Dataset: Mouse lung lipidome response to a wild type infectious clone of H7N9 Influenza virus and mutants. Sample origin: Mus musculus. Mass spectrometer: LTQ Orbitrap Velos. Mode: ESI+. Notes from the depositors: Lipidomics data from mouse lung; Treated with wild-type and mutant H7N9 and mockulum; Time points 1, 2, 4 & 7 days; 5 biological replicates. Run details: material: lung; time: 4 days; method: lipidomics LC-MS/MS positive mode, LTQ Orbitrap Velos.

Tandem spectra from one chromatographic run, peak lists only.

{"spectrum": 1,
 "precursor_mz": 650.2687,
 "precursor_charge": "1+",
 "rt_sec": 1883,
 "msms": [[184.0576,188],[299.2565,362],[465.5038,387],[509.4456,377],[519.0777,929],[587.3201,206],[592.3561,423],[604.6923,177],[605.5145,1000],[608.3923,192],[613.7718,193],[631.5854,186],[632.4858,730],[641.6870,204]]}

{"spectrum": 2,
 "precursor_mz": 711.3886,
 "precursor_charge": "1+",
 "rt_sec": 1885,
 "msms": [[347.1619,78],[348.1285,82],[526.4429,110],[570.7050,41],[579.7168,63],[613.5592,213],[624.4305,70],[651.3889,54],[653.3428,1000],[666.4078,66],[679.4746,49],[692.9081,57],[693.6935,195],[694.6271,73]]}

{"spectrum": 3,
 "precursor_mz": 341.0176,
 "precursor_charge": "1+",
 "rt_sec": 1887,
 "msms": [[95.0856,16],[109.1013,11],[324.9865,365],[341.0174,1000]]}

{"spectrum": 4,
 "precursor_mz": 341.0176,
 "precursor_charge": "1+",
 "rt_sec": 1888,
 "msms": [[123.1110,124],[267.2314,213],[281.1463,540],[283.1087,140],[285.2851,263],[295.1771,191],[296.1575,262],[299.1531,254],[305.2946,150],[309.1561,148],[322.3196,380],[323.1765,940],[324.7534,1000],[326.0037,697]]}

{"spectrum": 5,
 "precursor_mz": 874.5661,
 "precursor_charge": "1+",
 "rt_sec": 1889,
 "msms": [[577.6072,69],[689.7389,1000],[733.6078,146],[756.5519,336],[787.6606,185],[800.6984,70],[806.6312,77],[815.5421,101],[816.6122,88],[824.7035,230],[838.4998,100],[839.6678,116],[842.6305,239],[856.6361,529]]}

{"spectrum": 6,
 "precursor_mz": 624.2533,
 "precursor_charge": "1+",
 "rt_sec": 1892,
 "msms": [[295.1414,147],[337.2487,93],[369.1994,92],[425.2523,84],[431.2118,106],[439.3650,779],[483.4414,237],[519.1317,121],[561.5450,288],[566.3773,102],[578.6541,88],[579.5607,290],[606.3277,1000],[607.3362,170]]}

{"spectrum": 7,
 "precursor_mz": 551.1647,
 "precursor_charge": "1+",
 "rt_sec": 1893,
 "msms": [[195.1324,130],[239.2304,319],[332.1037,306],[333.2404,495],[462.6838,116],[475.0581,113],[490.5513,142],[491.4445,164],[492.5303,169],[493.5687,168],[515.3259,114],[532.5399,338],[533.4631,1000],[534.3431,395]]}

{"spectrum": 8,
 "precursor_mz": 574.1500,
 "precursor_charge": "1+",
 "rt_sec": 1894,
 "msms": [[313.3199,174],[318.2498,118],[374.1545,127],[389.4493,203],[469.3461,148],[476.0399,108],[511.4799,194],[524.2093,115],[525.2029,782],[529.3775,525],[542.2267,151],[555.3818,144],[556.5154,1000],[557.5210,165]]}

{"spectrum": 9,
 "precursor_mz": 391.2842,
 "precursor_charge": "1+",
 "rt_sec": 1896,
 "msms": [[113.0823,380],[148.9521,952],[166.9816,201],[233.1151,32],[247.1549,34],[260.9163,265],[279.1124,1000],[373.3272,32]]}

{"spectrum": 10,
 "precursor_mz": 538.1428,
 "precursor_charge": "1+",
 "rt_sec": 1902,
 "msms": [[104.1069,838],[149.0447,811],[151.0415,233],[167.0552,162],[184.0730,214],[281.0510,681],[282.0510,259],[283.0484,688],[299.0614,785],[300.0611,310],[301.0587,1000],[346.9732,280],[361.0269,171],[417.0346,860]]}

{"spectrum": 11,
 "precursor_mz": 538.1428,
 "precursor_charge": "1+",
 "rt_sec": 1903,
 "msms": [[281.0807,101],[282.0602,39],[283.0518,101],[493.5173,32],[505.1382,354],[519.5484,30],[521.0871,1000]]}

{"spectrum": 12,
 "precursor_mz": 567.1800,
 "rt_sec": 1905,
 "msms": [[184.1098,122],[281.0928,196],[282.0275,160],[299.0047,136],[300.0081,139],[381.4225,137],[504.2824,252],[507.3147,180],[509.3890,358],[521.5809,444],[522.2679,707],[523.2376,133],[548.5596,666],[549.4433,1000]]}

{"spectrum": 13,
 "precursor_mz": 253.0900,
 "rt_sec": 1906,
 "msms": [[127.0532,48],[135.1363,48],[151.0849,74],[165.2103,99],[168.9792,60],[175.1252,53],[179.0920,49],[193.1225,116],[195.0256,578],[197.1294,206],[211.0769,799],[217.1930,284],[225.1993,66],[235.1805,1000]]}

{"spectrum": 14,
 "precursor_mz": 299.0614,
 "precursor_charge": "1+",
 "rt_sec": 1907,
 "msms": [[155.0318,74],[199.0737,341],[217.1191,116],[225.2350,55],[239.1107,274],[241.0720,58],[253.0809,119],[254.1158,95],[257.2338,158],[257.8703,53],[263.2107,182],[271.1906,52],[281.2976,1000],[283.0426,201]]}

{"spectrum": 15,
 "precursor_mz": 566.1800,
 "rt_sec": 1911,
 "msms": [[184.0746,90],[223.1141,54],[239.2642,43],[281.0562,142],[297.0343,118],[298.9487,133],[371.0968,95],[372.1058,250],[503.3887,115],[505.9128,80],[521.2161,1000],[547.6731,158],[548.5242,681],[549.4080,150]]}

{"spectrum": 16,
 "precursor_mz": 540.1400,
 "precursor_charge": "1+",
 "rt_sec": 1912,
 "msms": [[281.0043,55],[282.9992,50],[340.2967,44],[459.3834,82],[477.4040,348],[479.3097,80],[480.3116,77],[482.3754,81],[495.3570,237],[506.1463,100],[507.0666,254],[521.4268,112],[522.3639,365],[523.1725,1000]]}

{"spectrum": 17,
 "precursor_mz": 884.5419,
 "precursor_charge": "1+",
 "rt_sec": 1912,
 "msms": [[140.9689,34],[184.0729,410],[225.8473,36],[227.2005,352],[261.8476,39],[263.1160,36],[267.1370,36],[333.8867,42],[465.2358,78],[497.7940,36],[513.2334,139],[797.5052,1000],[871.3199,39]]}

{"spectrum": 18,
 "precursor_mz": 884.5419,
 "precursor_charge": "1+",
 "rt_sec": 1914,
 "msms": [[227.1637,99],[624.5217,48],[681.7035,50],[699.6123,198],[743.5712,30],[797.5895,1000],[798.4718,38],[824.6631,36],[848.6625,79],[852.6034,48],[866.5687,427],[867.7257,31]]}

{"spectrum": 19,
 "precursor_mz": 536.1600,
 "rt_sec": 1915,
 "msms": [[147.0655,58],[149.0448,683],[167.0552,130],[221.0840,127],[223.0633,103],[225.0427,45],[239.0944,60],[281.0511,840],[299.0616,1000],[326.9653,79],[341.0178,105],[344.9760,304],[359.0282,136],[415.0365,327]]}

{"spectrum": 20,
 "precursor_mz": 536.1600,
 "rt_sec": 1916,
 "msms": [[281.0395,231],[503.1328,371],[519.1061,1000]]}

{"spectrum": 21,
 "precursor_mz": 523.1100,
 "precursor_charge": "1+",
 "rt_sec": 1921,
 "msms": [[223.0687,261],[281.0263,309],[282.0184,211],[283.1024,521],[297.1351,131],[299.0647,253],[301.1044,131],[459.4653,165],[460.4370,192],[477.4833,254],[481.3044,133],[504.5230,449],[505.3954,1000],[506.4940,182]]}

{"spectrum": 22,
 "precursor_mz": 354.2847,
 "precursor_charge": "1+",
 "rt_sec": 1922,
 "msms": [[103.0471,1000],[175.0909,656],[267.0263,52],[309.1861,42],[336.3871,81],[337.2748,329]]}

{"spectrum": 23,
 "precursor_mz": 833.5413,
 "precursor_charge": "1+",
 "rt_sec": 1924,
 "msms": [[281.0128,90],[355.1577,352],[356.1396,224],[357.1579,100],[627.5132,146],[648.6077,369],[649.6379,314],[683.5809,262],[736.6637,103],[746.3589,260],[747.5358,1000],[783.5472,99],[801.6814,100],[815.5203,345]]}

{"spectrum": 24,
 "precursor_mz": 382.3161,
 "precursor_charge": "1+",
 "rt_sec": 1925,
 "msms": [[103.0766,1000],[175.1718,502],[322.1836,72],[323.3120,31],[324.7194,33],[337.2530,336],[346.3502,38],[364.3213,327],[365.4399,97]]}

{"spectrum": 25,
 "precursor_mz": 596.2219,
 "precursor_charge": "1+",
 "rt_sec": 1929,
 "msms": [[355.0772,40],[371.0685,442],[455.3353,55],[503.0032,72],[519.0738,1000],[533.4096,59],[551.3890,47],[578.4133,61],[579.5612,119]]}

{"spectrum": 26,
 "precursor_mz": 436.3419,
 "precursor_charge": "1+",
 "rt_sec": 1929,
 "msms": [[98.9843,335],[100.1121,1000],[149.0231,554],[167.0328,63],[212.9436,37],[271.8083,44],[349.0968,38],[365.7609,42],[436.3417,59]]}

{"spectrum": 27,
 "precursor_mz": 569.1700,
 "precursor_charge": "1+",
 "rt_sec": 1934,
 "msms": [[239.0513,101],[240.1452,92],[372.0866,231],[487.3465,112],[505.4970,184],[506.4044,1000],[509.4492,139],[520.1079,678],[523.4850,767],[524.3343,776],[534.1819,152],[550.5486,115],[551.3779,534],[552.4581,149]]}

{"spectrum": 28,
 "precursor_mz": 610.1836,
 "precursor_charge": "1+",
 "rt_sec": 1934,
 "msms": [[149.0447,144],[167.0553,34],[221.0840,273],[239.0946,116],[266.9988,54],[281.0512,150],[285.0093,290],[299.0616,193],[344.9763,44],[355.0695,1000],[400.9845,111],[415.0365,106],[418.9958,63]]}

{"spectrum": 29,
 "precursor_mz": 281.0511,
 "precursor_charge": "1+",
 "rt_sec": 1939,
 "msms": [[104.9906,45],[165.1667,55],[183.0802,54],[195.1470,62],[211.1089,44],[221.1098,260],[223.1132,114],[235.1914,116],[237.1614,64],[245.1550,174],[253.2053,54],[262.2072,94],[263.2714,1000],[264.1970,112]]}

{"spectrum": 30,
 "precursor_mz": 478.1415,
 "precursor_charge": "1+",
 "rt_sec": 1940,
 "msms": [[97.0644,710],[100.1125,1000],[171.8109,440],[232.8307,416],[237.0787,840],[257.7560,457],[280.1786,502],[327.2578,531],[348.1678,551],[441.3173,466],[461.2575,558],[462.5547,675]]}

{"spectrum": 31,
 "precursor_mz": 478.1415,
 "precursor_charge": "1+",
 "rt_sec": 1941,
 "msms": [[141.0867,68],[237.0531,1000],[237.9647,49],[348.3156,51],[371.2011,101],[381.3312,65],[397.3947,51],[415.2799,103],[418.2299,68],[429.2440,138],[433.2757,551],[459.4597,173],[460.4216,536],[461.1385,580]]}

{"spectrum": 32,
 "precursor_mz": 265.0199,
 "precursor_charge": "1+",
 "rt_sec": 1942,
 "msms": [[109.1095,96],[137.1757,68],[177.2074,52],[181.1252,64],[193.0465,91],[205.1480,107],[207.2343,118],[209.2572,53],[221.2096,69],[223.1090,93],[229.2300,112],[246.2424,83],[247.2364,1000],[248.1015,85]]}

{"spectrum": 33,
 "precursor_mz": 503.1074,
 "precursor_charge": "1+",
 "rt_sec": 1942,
 "msms": [[100.1118,40],[147.0657,89],[149.0447,1000],[167.0552,166],[221.0839,195],[239.0938,78],[281.0508,761],[299.0614,878],[326.9655,151],[341.0175,93],[344.9758,470],[359.0286,198],[415.0359,417],[444.9824,30]]}

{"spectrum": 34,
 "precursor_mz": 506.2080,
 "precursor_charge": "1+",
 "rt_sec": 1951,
 "msms": [[155.0299,119],[283.0122,131],[284.0964,98],[341.2501,504],[342.2777,243],[371.1318,67],[443.1548,159],[446.3221,105],[461.2747,1000],[487.5457,156],[488.3891,462],[489.2730,148],[490.0981,260],[497.7083,72]]}

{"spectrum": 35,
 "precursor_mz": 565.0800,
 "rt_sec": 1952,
 "msms": [[346.1268,41],[370.9890,1000],[477.1510,118],[489.3482,46],[491.3808,59],[504.5557,39],[505.4193,59],[507.2532,62],[520.1277,46],[528.9984,64],[546.4116,97],[547.4062,297],[548.3177,47],[549.2041,48]]}

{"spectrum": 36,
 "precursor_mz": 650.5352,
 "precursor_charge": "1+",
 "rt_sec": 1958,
 "msms": [[299.1347,255],[317.2306,160],[465.4644,68],[509.4281,62],[520.2998,49],[573.4464,627],[577.4082,47],[587.6691,85],[590.6049,60],[605.5587,1000],[618.5444,81],[632.5766,224],[633.5909,141],[641.6000,45]]}

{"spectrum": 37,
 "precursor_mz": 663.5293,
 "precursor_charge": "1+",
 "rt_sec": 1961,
 "msms": [[421.4096,86],[469.4224,63],[533.4092,60],[551.4025,135],[565.5475,133],[589.4638,75],[603.5022,107],[605.4789,161],[606.6241,78],[607.4297,1000],[627.7427,92],[631.6289,61],[645.5042,557],[646.6165,62]]}

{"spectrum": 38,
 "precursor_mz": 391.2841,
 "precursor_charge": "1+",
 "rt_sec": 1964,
 "msms": [[113.0504,325],[148.9377,1000],[166.9451,226],[260.9788,239],[279.1008,935],[335.0725,30],[373.2523,55],[391.2873,42]]}

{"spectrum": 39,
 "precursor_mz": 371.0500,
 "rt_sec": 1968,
 "msms": [[128.9794,121],[146.9856,96],[194.9772,129],[241.1484,153],[259.1151,421],[294.9518,58],[311.2117,53],[325.2317,41],[328.9499,663],[352.2599,35],[353.0700,155],[355.0581,1000],[371.0466,40]]}

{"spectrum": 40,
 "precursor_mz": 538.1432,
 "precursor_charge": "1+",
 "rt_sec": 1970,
 "msms": [[104.1070,1000],[149.0447,625],[184.0732,151],[223.0638,234],[281.0511,479],[282.0511,172],[283.0482,469],[299.0616,752],[300.0626,260],[301.0588,634],[346.9749,185],[361.0264,133],[417.0347,638],[419.8506,135]]}

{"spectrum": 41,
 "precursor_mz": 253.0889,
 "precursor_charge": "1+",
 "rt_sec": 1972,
 "msms": [[137.1016,53],[151.1757,55],[168.9685,67],[177.0028,62],[193.0728,123],[194.9757,644],[197.1166,131],[210.9584,893],[217.1581,252],[225.2707,33],[235.1346,1000]]}

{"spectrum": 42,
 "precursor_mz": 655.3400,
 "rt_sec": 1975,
 "msms": [[353.2805,48],[354.2461,43],[355.2558,39],[385.2348,37],[391.1998,102],[392.1556,165],[393.1180,130],[403.2182,36],[418.2424,44],[447.1672,294],[448.1927,821],[449.1772,1000],[599.2765,58],[637.6058,37]]}

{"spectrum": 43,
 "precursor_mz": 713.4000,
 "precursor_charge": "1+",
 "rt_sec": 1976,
 "msms": [[293.2733,84],[365.3636,94],[520.0986,84],[525.4142,158],[551.3442,85],[583.4448,114],[615.7032,365],[650.6339,173],[653.3969,83],[654.8729,280],[655.5782,1000],[667.5865,104],[669.3717,111],[695.5220,478]]}

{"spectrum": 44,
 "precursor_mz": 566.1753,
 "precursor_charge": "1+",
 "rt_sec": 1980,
 "msms": [[281.1917,110],[299.0695,110],[347.3824,111],[373.1321,126],[493.2497,111],[504.4419,164],[507.1052,268],[508.6700,122],[509.3810,288],[511.2750,110],[522.1569,1000],[548.9261,390],[549.5332,395],[551.0040,147]]}

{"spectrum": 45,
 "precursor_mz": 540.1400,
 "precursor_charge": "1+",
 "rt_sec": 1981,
 "msms": [[283.0842,62],[300.9838,41],[459.4404,44],[477.4273,125],[494.5886,44],[495.4020,121],[507.1704,64],[521.5274,41],[522.9916,1000]]}

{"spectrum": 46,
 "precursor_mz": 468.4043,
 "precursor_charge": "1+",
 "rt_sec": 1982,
 "msms": [[135.0038,1000],[391.1984,437],[405.3252,33],[423.2567,823],[423.8738,31],[450.3803,89],[451.3462,111]]}

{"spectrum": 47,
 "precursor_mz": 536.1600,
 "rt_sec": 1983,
 "msms": [[147.0657,38],[149.0448,509],[167.0553,102],[221.0842,140],[223.0632,93],[239.0946,65],[281.0511,873],[299.0617,1000],[326.9648,41],[341.0180,120],[344.9760,165],[359.0284,150],[415.0364,645],[503.1075,77]]}

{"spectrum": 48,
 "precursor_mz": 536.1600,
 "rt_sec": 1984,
 "msms": [[281.0156,224],[503.0956,346],[519.0983,1000],[519.7811,38]]}

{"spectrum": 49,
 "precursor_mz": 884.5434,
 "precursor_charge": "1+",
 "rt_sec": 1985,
 "msms": [[142.9472,65],[184.0730,554],[207.9984,41],[219.1961,38],[226.9075,38],[263.8334,39],[335.4021,43],[367.1792,42],[465.2332,84],[513.2371,141],[556.4241,36],[656.5226,40],[666.3809,40],[797.5054,1000]]}

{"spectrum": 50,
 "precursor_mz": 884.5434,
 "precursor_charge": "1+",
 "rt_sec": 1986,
 "msms": [[599.5458,39],[624.6250,51],[699.5890,253],[700.1904,46],[740.7935,39],[795.8489,40],[797.6625,1000],[798.5920,52],[799.5944,37],[816.0145,42],[840.3940,53],[848.5743,88],[852.6456,47],[866.6129,372]]}

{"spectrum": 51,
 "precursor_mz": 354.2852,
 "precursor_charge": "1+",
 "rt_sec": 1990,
 "msms": [[103.0643,1000],[175.0451,744],[266.9518,71],[309.0496,46],[336.3766,88],[337.2177,321]]}

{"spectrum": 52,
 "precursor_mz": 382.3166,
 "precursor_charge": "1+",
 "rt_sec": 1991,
 "msms": [[103.0440,1000],[175.0487,552],[322.2757,35],[323.3428,35],[324.1337,47],[337.2168,214],[340.2796,39],[346.3808,67],[347.2769,50],[364.3355,220],[365.3252,142]]}

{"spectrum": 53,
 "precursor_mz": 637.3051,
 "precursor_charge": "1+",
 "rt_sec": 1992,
 "msms": [[337.0237,69],[393.0864,151],[469.1167,46],[525.1789,381],[581.2418,1000],[637.3016,99]]}

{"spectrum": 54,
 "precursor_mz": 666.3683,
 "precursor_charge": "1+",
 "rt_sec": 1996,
 "msms": [[215.1429,32],[223.0518,38],[271.2058,68],[279.1145,87],[335.1770,100],[433.1539,61],[453.1228,87],[509.1848,407],[565.2479,125],[621.3102,1000]]}

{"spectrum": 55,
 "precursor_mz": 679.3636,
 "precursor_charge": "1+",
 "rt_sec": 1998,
 "msms": [[423.5205,144],[444.9902,107],[494.4634,131],[606.1594,403],[615.7214,213],[616.5226,149],[619.3112,338],[621.3381,341],[623.4796,144],[633.5694,254],[635.6012,97],[660.6336,456],[661.5150,1000],[662.5709,441]]}

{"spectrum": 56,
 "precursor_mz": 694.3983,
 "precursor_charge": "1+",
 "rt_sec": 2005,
 "msms": [[184.0333,111],[509.4831,324],[550.4828,106],[551.6025,502],[552.5615,106],[595.5021,81],[621.3726,1000],[622.3398,134],[631.5251,130],[634.3371,110],[648.5176,83],[649.4462,152],[675.6865,93],[676.4421,295]]}

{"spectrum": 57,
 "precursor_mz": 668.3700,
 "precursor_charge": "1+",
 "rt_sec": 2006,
 "msms": [[223.0516,129],[224.0556,71],[272.2085,61],[279.1143,113],[280.1175,112],[433.1554,67],[434.1562,145],[435.1598,157],[454.1258,137],[455.1289,122],[510.1878,203],[511.1909,359],[622.3120,117],[623.3159,1000]]}

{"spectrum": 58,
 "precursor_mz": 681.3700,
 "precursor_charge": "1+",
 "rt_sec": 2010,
 "msms": [[462.4612,64],[540.5171,97],[583.7173,55],[594.4985,60],[600.6660,84],[618.5499,114],[621.4241,635],[622.4165,1000],[635.8498,71],[637.0376,55],[645.2729,54],[651.7338,67],[662.7001,112],[663.6043,235]]}

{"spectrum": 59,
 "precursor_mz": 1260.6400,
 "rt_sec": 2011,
 "msms": [[926.7332,35],[950.7290,1000],[951.3912,71],[1076.5696,34],[1100.9037,52],[1119.5842,51],[1168.9143,64],[1173.8441,43],[1212.9128,121],[1242.9233,43]]}

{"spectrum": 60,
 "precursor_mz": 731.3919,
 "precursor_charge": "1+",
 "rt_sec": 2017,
 "msms": [[184.0536,1000],[365.2477,168],[481.3540,639],[546.5625,178],[590.6115,164],[633.6592,382],[644.3514,144],[646.5007,232],[654.1846,190],[672.4717,116],[673.6106,121],[686.4552,247],[696.5514,116],[713.5688,601]]}
